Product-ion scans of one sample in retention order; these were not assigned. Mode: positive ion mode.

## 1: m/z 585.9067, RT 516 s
data <- data.frame(m_z = c(177.111, 183.177, 227.200, 228.205, 255.231, 309.278, 311.295, 582.399, 583.422, 585.914),
  rel_int = c(6, 10, 100, 26, 11, 10, 10, 7, 10, 25))

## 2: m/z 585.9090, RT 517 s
data <- data.frame(m_z = c(183.173, 199.168, 227.201, 228.205, 229.211, 301.200, 311.298, 582.911, 583.430, 585.909),
  rel_int = c(5, 5, 100, 12, 3, 5, 5, 3, 8, 32))

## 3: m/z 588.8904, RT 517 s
data <- data.frame(m_z = c(199.172, 227.201, 228.202, 283.264, 291.261, 309.279, 585.908, 586.411, 586.915, 588.889),
  rel_int = c(6, 100, 13, 5, 8, 5, 25, 19, 11, 59))

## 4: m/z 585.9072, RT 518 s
data <- data.frame(m_z = c(133.084, 183.173, 199.168, 227.200, 228.204, 255.229, 283.265, 311.299, 583.426, 585.907),
  rel_int = c(3, 3, 3, 100, 15, 4, 3, 7, 4, 20))

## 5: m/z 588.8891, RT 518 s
data <- data.frame(m_z = c(227.200, 228.206, 255.231, 291.264, 311.294, 339.332, 585.910, 586.411, 586.907, 588.885),
  rel_int = c(100, 13, 10, 8, 13, 11, 35, 23, 11, 92))

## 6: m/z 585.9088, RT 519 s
data <- data.frame(m_z = c(171.139, 183.176, 199.171, 227.201, 228.206, 255.233, 311.293, 323.216, 583.928, 585.909),
  rel_int = c(5, 4, 7, 100, 19, 7, 4, 5, 4, 23))

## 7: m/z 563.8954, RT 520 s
data <- data.frame(m_z = c(199.170, 227.201, 228.206, 247.241, 265.252, 266.259, 282.275, 283.261, 310.306, 561.328),
  rel_int = c(7, 100, 14, 7, 22, 6, 7, 14, 6, 8))

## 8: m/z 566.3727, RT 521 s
data <- data.frame(m_z = c(183.177, 199.168, 227.200, 247.242, 255.230, 265.254, 266.255, 283.261, 563.894, 566.372),
  rel_int = c(6, 5, 46, 6, 5, 16, 8, 16, 5, 100))

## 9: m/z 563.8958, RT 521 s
data <- data.frame(m_z = c(95.086, 183.173, 199.170, 227.199, 228.207, 255.232, 265.251, 283.267, 561.318, 563.896),
  rel_int = c(10, 9, 21, 100, 16, 13, 29, 24, 11, 31))

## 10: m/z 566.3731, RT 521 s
data <- data.frame(m_z = c(227.201, 228.204, 265.254, 266.259, 283.262, 310.306, 311.317, 563.899, 564.400, 566.373),
  rel_int = c(43, 15, 24, 4, 9, 4, 5, 20, 9, 100))

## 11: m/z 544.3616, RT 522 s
data <- data.frame(m_z = c(124.083, 183.173, 227.201, 228.211, 279.182, 311.295, 313.283, 541.529, 541.880, 544.360),
  rel_int = c(5, 10, 53, 11, 8, 6, 8, 5, 9, 100))

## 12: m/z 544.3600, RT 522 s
data <- data.frame(m_z = c(119.087, 199.171, 227.200, 228.205, 255.229, 279.195, 541.888, 542.399, 542.548, 544.361),
  rel_int = c(4, 3, 39, 10, 5, 6, 8, 5, 5, 100))

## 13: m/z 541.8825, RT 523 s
data <- data.frame(m_z = c(109.098, 183.179, 199.171, 227.201, 228.205, 300.283, 480.432, 539.399, 539.544, 541.884),
  rel_int = c(13, 30, 21, 100, 24, 19, 12, 19, 15, 27))

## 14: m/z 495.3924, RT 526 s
data <- data.frame(m_z = c(98.984, 227.195, 242.286, 267.172, 268.155, 270.319, 435.363, 436.354, 493.455, 493.556),
  rel_int = c(100, 11, 7, 16, 7, 6, 23, 6, 10, 6))

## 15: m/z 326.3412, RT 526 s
data <- data.frame(m_z = c(145.086, 175.106, 210.145, 242.244, 282.302, 286.315, 307.211, 324.324, 324.357, 326.345),
  rel_int = c(8, 9, 9, 8, 9, 11, 11, 19, 7, 100))

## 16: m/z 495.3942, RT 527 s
data <- data.frame(m_z = c(85.100, 98.984, 116.992, 195.121, 227.199, 267.174, 283.266, 400.355, 435.358, 493.547),
  rel_int = c(6, 100, 5, 6, 8, 16, 7, 6, 21, 5))

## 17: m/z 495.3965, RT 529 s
data <- data.frame(m_z = c(98.983, 116.995, 227.216, 255.232, 267.173, 270.319, 435.364, 457.346, 492.499, 493.518),
  rel_int = c(100, 15, 6, 7, 13, 15, 22, 7, 15, 9))

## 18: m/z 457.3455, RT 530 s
data <- data.frame(m_z = c(83.087, 85.026, 195.117, 199.167, 227.203, 305.230, 421.387, 441.378, 455.336, 457.345),
  rel_int = c(4, 11, 5, 5, 8, 6, 5, 5, 5, 100))

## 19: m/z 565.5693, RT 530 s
data <- data.frame(m_z = c(265.253, 281.294, 282.278, 283.272, 299.306, 310.314, 311.307, 563.367, 563.508, 565.573),
  rel_int = c(35, 24, 100, 63, 33, 53, 22, 25, 36, 77))

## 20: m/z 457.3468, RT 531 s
data <- data.frame(m_z = c(137.080, 174.120, 199.168, 205.048, 227.197, 270.321, 391.305, 454.384, 455.380, 457.340),
  rel_int = c(8, 7, 7, 10, 18, 7, 7, 11, 9, 100))

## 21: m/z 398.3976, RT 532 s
data <- data.frame(m_z = c(101.099, 154.169, 164.993, 201.173, 251.153, 380.148, 380.341, 380.381, 381.372, 398.395),
  rel_int = c(12, 10, 5, 8, 7, 6, 7, 14, 5, 100))

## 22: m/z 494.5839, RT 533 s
data <- data.frame(m_z = c(98.984, 99.012, 116.996, 242.286, 267.171, 435.359, 436.374, 452.144, 457.333, 492.518),
  rel_int = c(100, 5, 8, 7, 20, 38, 6, 6, 9, 6))

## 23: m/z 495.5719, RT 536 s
data <- data.frame(m_z = c(98.984, 116.996, 242.281, 267.171, 268.176, 270.310, 435.360, 493.443, 493.547, 495.570),
  rel_int = c(41, 3, 4, 6, 3, 5, 13, 4, 4, 100))

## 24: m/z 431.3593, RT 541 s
data <- data.frame(m_z = c(89.061, 98.984, 145.097, 165.092, 167.073, 180.979, 267.171, 429.282, 429.321, 429.373),
  rel_int = c(4, 100, 4, 14, 12, 4, 4, 4, 6, 6))

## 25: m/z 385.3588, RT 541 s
data <- data.frame(m_z = c(157.092, 160.098, 173.106, 174.111, 184.050, 313.267, 317.210, 338.324, 341.197, 385.359),
  rel_int = c(5, 18, 8, 5, 5, 5, 5, 7, 5, 100))

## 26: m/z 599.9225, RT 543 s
data <- data.frame(m_z = c(81.068, 85.104, 133.086, 227.200, 255.230, 377.234, 399.233, 597.443, 597.511, 599.928),
  rel_int = c(16, 14, 20, 100, 46, 13, 15, 25, 14, 26))

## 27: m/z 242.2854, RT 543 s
data <- data.frame(m_z = c(85.100, 121.103, 134.873, 160.059, 207.842, 240.087, 242.286),
  rel_int = c(11, 4, 4, 4, 6, 3, 100))

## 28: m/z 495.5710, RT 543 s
data <- data.frame(m_z = c(98.983, 171.137, 242.283, 255.229, 267.170, 435.351, 436.363, 457.341, 493.538, 495.571),
  rel_int = c(37, 2, 4, 3, 5, 7, 5, 5, 5, 100))

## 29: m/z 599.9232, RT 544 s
data <- data.frame(m_z = c(133.089, 173.153, 227.199, 228.208, 255.231, 256.234, 257.235, 597.406, 597.453, 599.925),
  rel_int = c(13, 12, 69, 13, 100, 9, 10, 11, 18, 52))

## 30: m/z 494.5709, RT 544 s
data <- data.frame(m_z = c(98.962, 98.984, 116.996, 187.032, 242.286, 267.170, 435.356, 453.336, 454.337, 494.566),
  rel_int = c(1, 13, 1, 1, 1, 4, 2, 1, 1, 100))

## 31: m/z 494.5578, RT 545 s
data <- data.frame(m_z = c(98.984, 116.995, 187.038, 242.279, 267.170, 268.175, 270.316, 435.358, 436.372, 453.338),
  rel_int = c(100, 6, 6, 6, 7, 8, 6, 37, 6, 10))

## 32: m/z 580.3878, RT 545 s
data <- data.frame(m_z = c(95.084, 227.201, 228.202, 255.229, 310.307, 520.373, 561.484, 577.904, 578.400, 580.388),
  rel_int = c(8, 26, 7, 32, 7, 6, 11, 11, 11, 100))

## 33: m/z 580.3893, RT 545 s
data <- data.frame(m_z = c(175.130, 183.174, 227.200, 255.235, 256.234, 559.565, 577.542, 577.911, 578.412, 580.387),
  rel_int = c(4, 4, 26, 16, 6, 4, 4, 10, 13, 100))

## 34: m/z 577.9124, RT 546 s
data <- data.frame(m_z = c(85.102, 117.090, 133.082, 227.201, 228.201, 229.138, 255.234, 575.374, 575.959, 577.913),
  rel_int = c(18, 34, 16, 100, 33, 18, 60, 16, 17, 62))

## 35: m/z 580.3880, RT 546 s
data <- data.frame(m_z = c(117.090, 227.200, 255.231, 283.264, 338.316, 577.530, 577.905, 578.408, 578.488, 580.388),
  rel_int = c(6, 34, 25, 6, 5, 5, 12, 12, 5, 100))

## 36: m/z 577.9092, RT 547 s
data <- data.frame(m_z = c(117.087, 186.124, 215.145, 227.201, 255.232, 320.222, 574.550, 575.380, 576.392, 577.917),
  rel_int = c(25, 22, 26, 73, 100, 17, 25, 21, 18, 66))

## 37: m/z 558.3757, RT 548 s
data <- data.frame(m_z = c(87.044, 124.087, 227.200, 255.230, 283.267, 284.290, 311.292, 435.361, 556.537, 558.375),
  rel_int = c(10, 25, 23, 18, 9, 16, 26, 10, 16, 100))

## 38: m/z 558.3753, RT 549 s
data <- data.frame(m_z = c(124.086, 227.201, 255.231, 311.291, 515.321, 556.371, 556.398, 556.493, 556.523, 558.377),
  rel_int = c(57, 20, 19, 20, 9, 10, 15, 9, 26, 100))

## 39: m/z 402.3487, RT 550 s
data <- data.frame(m_z = c(133.100, 136.049, 137.060, 139.077, 149.057, 163.073, 177.091, 179.099, 400.365, 402.350),
  rel_int = c(9, 23, 28, 9, 7, 13, 36, 9, 17, 100))

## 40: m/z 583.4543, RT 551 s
data <- data.frame(m_z = c(87.045, 117.095, 215.145, 273.186, 311.296, 505.320, 580.396, 581.378, 581.440, 583.454),
  rel_int = c(6, 7, 12, 7, 7, 6, 20, 6, 32, 100))

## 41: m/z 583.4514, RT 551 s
data <- data.frame(m_z = c(157.105, 175.134, 311.297, 554.371, 558.024, 580.391, 580.538, 580.896, 581.438, 583.455),
  rel_int = c(3, 4, 9, 4, 4, 6, 5, 9, 100, 61))

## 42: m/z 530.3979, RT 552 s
data <- data.frame(m_z = c(136.085, 164.084, 165.090, 166.098, 227.200, 265.111, 430.381, 431.388, 510.496, 528.481),
  rel_int = c(9, 41, 100, 7, 7, 25, 94, 81, 7, 7))

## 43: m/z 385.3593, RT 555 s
data <- data.frame(m_z = c(160.100, 173.106, 174.108, 187.120, 215.152, 338.344, 339.358, 341.194, 383.276, 385.358),
  rel_int = c(8, 6, 4, 7, 8, 8, 4, 8, 3, 100))

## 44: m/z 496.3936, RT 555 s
data <- data.frame(m_z = c(98.984, 267.174, 435.360, 494.567),
  rel_int = c(14, 4, 4, 100))

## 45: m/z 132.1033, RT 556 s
data <- data.frame(m_z = c(86.096, 121.963, 132.106),
  rel_int = c(100, 5, 28))

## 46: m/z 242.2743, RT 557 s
data <- data.frame(m_z = c(85.102, 173.118, 200.093, 225.047),
  rel_int = c(100, 34, 42, 31))

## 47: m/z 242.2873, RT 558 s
data <- data.frame(m_z = c(99.119, 145.104, 158.080, 223.131, 242.285),
  rel_int = c(5, 7, 4, 5, 100))

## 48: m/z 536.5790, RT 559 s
data <- data.frame(m_z = c(239.236, 254.286, 282.279, 284.300, 298.273, 299.308, 533.547, 534.489, 534.555, 536.583),
  rel_int = c(13, 11, 32, 14, 11, 9, 10, 9, 38, 100))

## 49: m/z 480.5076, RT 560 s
data <- data.frame(m_z = c(87.047, 98.984, 137.131, 212.101, 221.197, 227.227, 228.234, 306.176, 478.500, 480.512),
  rel_int = c(15, 37, 5, 6, 7, 5, 7, 5, 10, 100))

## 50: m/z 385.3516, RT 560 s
data <- data.frame(m_z = c(128.108, 159.090, 174.115, 287.152, 338.335, 339.333, 341.190, 383.279, 383.346, 385.356),
  rel_int = c(2, 2, 4, 2, 8, 2, 4, 3, 2, 100))

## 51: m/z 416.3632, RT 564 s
data <- data.frame(m_z = c(135.081, 150.069, 151.075, 152.079, 164.094, 175.073, 177.094, 355.746, 414.394, 416.364),
  rel_int = c(17, 25, 100, 10, 11, 12, 21, 10, 25, 100))

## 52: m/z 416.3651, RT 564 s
data <- data.frame(m_z = c(123.078, 135.080, 150.066, 151.076, 152.078, 177.092, 178.093, 191.109, 414.298, 416.364),
  rel_int = c(4, 4, 6, 46, 5, 8, 4, 12, 6, 100))

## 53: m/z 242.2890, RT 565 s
data <- data.frame(m_z = c(85.103, 97.100, 122.061, 242.286),
  rel_int = c(12, 5, 5, 100))

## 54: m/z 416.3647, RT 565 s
data <- data.frame(m_z = c(138.066, 150.069, 151.076, 152.081, 177.093, 178.096, 191.107, 400.671, 414.301, 416.366),
  rel_int = c(5, 20, 58, 6, 6, 4, 13, 4, 5, 100))

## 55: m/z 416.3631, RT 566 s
data <- data.frame(m_z = c(122.072, 150.066, 151.074, 152.079, 164.080, 177.091, 178.096, 191.108, 414.296, 416.365),
  rel_int = c(11, 14, 69, 34, 9, 24, 9, 39, 8, 100))

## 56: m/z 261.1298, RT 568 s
data <- data.frame(m_z = c(144.177, 148.072, 175.062, 176.067, 188.056, 259.145, 261.130),
  rel_int = c(10, 11, 35, 17, 12, 9, 100))

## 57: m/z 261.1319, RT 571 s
data <- data.frame(m_z = c(149.064, 175.054, 178.100, 188.073, 190.087, 206.105, 216.099, 231.025, 259.285, 261.133),
  rel_int = c(11, 12, 10, 11, 13, 13, 13, 19, 22, 100))

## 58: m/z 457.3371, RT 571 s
data <- data.frame(m_z = c(203.107, 249.232, 272.135, 289.153, 327.169, 415.232, 437.349, 439.241, 440.061, 457.338),
  rel_int = c(8, 8, 10, 8, 8, 10, 8, 7, 8, 100))

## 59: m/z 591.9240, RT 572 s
data <- data.frame(m_z = c(227.208, 255.237, 283.262, 311.295, 313.273, 588.568, 588.898, 589.345, 589.395, 591.917),
  rel_int = c(46, 60, 100, 48, 38, 54, 40, 49, 90, 51))

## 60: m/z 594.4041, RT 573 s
data <- data.frame(m_z = c(95.084, 227.201, 255.234, 283.269, 310.308, 311.303, 583.920, 591.922, 592.424, 594.406),
  rel_int = c(4, 14, 7, 12, 4, 5, 4, 15, 14, 100))

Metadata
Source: Homo sapiens
MS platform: maXis
Study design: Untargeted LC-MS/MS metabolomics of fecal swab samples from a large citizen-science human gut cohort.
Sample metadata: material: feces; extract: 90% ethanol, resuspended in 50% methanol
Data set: AmericanGut3K dataset
MassIVE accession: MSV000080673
